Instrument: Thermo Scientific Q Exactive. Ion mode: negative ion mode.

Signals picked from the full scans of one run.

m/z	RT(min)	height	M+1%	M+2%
241.039	2.93	6.5e5	-	-
479.373	2.93	3.7e5	40	-
224.027	2.93	2.7e5	-	-
112.985	2.93	1.5e5	-	-
186.103	2.93	5.2e5	-	-
287.150	2.93	1.6e5	-	-
239.092	2.93	1.2e5	-	-
593.302	2.94	1.3e5	-	-
436.216	2.94	4.0e5	22	-
461.181	2.94	1.4e5	-	-
544.257	2.94	1.4e5	-	-
885.548	2.94	1.2e5	-	-
427.031	2.94	1.2e5	-	-
434.200	2.95	1.7e5	-	-
391.197	2.95	1.4e5	-	-
347.207	2.95	1.4e5	-	-
467.337	2.95	1.3e5	-	-
365.015	2.95	1.3e5	-	-
478.188	2.95	1.2e5	-	-
136.891	2.95	4.4e5	-	-
277.015	2.95	3.4e5	-	-
135.894	2.95	1.8e5	-	-
194.057	2.95	1.7e5	-	-
338.120	2.95	1.3e5	-	-
206.082	2.96	2.1e5	-	-
345.165	2.96	1.2e5	-	-
146.024	2.97	3.9e5	-	-
279.012	2.97	1.7e5	-	-
300.025	2.97	1.3e5	-	-
299.026	2.97	7.5e5	-	-
412.216	2.97	6.0e5	-	-
449.173	2.97	2.1e5	-	-
414.232	2.97	1.3e5	-	-
439.283	2.98	9.2e5	23	35
353.013	2.98	5.3e5	26	55
101.061	2.98	5.1e5	-	-
345.087	2.98	2.3e5	-	-
467.314	2.98	2.1e5	-	-
337.215	2.98	1.6e5	-	-
166.062	2.98	1.6e5	-	-
353.233	2.98	1.6e5	-	-
680.414	2.98	1.4e5	-	-
228.044	2.98	1.3e5	-	-
422.162	2.98	8.8e5	29	-
242.176	2.98	8.0e5	19	-
628.362	2.98	6.4e5	-	-
408.185	2.98	6.0e5	23	-
568.362	2.98	4.5e5	-	-
367.213	2.98	3.1e5	-	-
584.356	2.98	3.1e5	-	-
513.664	2.98	2.4e5	-	-
297.170	2.98	2.4e5	-	-
225.007	2.98	2.0e5	-	-
305.175	2.98	1.8e5	-	-
552.330	2.98	1.8e5	-	-
333.192	2.98	1.5e5	-	-
403.234	2.98	1.4e5	-	-
594.341	2.98	1.3e5	-	-
277.144	2.98	1.2e5	-	-
661.275	2.99	7.7e5	-	-
331.142	2.99	3.4e5	37	-
299.186	2.99	2.8e5	-	-
319.176	2.99	2.7e5	-	-
426.196	2.99	2.6e5	-	-
410.152	2.99	2.4e5	-	-
400.180	2.99	1.9e5	-	-
511.704	2.99	1.9e5	70	-
295.155	2.99	1.8e5	-	-
231.123	2.99	1.7e5	-	-
309.207	2.99	1.3e5	-	-
606.376	2.99	1.3e5	-	-
243.123	2.99	1.3e5	-	-
291.124	2.99	1.2e5	-	-
162.023	2.99	1.2e5	-	-
374.175	2.99	1.2e5	-	-
437.267	2.99	1.2e5	-	-
333.147	2.99	1.2e5	-	-
462.286	2.99	9.6e5	33	-
285.207	2.99	8.2e5	18	-
132.868	2.99	3.6e5	-	-
576.286	2.99	3.5e5	-	-
597.305	2.99	3.3e5	-	-
174.056	2.99	2.8e5	-	-
167.061	2.99	2.7e5	-	-
181.077	2.99	2.6e5	-	-
608.300	2.99	2.5e5	-	-
200.050	2.99	1.7e5	-	-
385.223	2.99	1.7e5	-	-
283.191	2.99	1.7e5	-	-
271.191	2.99	1.7e5	-	-
413.220	2.99	1.7e5	-	-
460.270	2.99	1.6e5	-	-
315.181	2.99	1.5e5	-	-
596.392	2.99	1.3e5	-	-
403.189	2.99	1.3e5	-	-
190.051	2.99	1.2e5	-	-
308.116	2.99	1.2e5	-	-
242.103	2.99	1.2e5	-	-
595.288	3.00	9.0e5	36	-
643.288	3.00	7.6e5	-	-
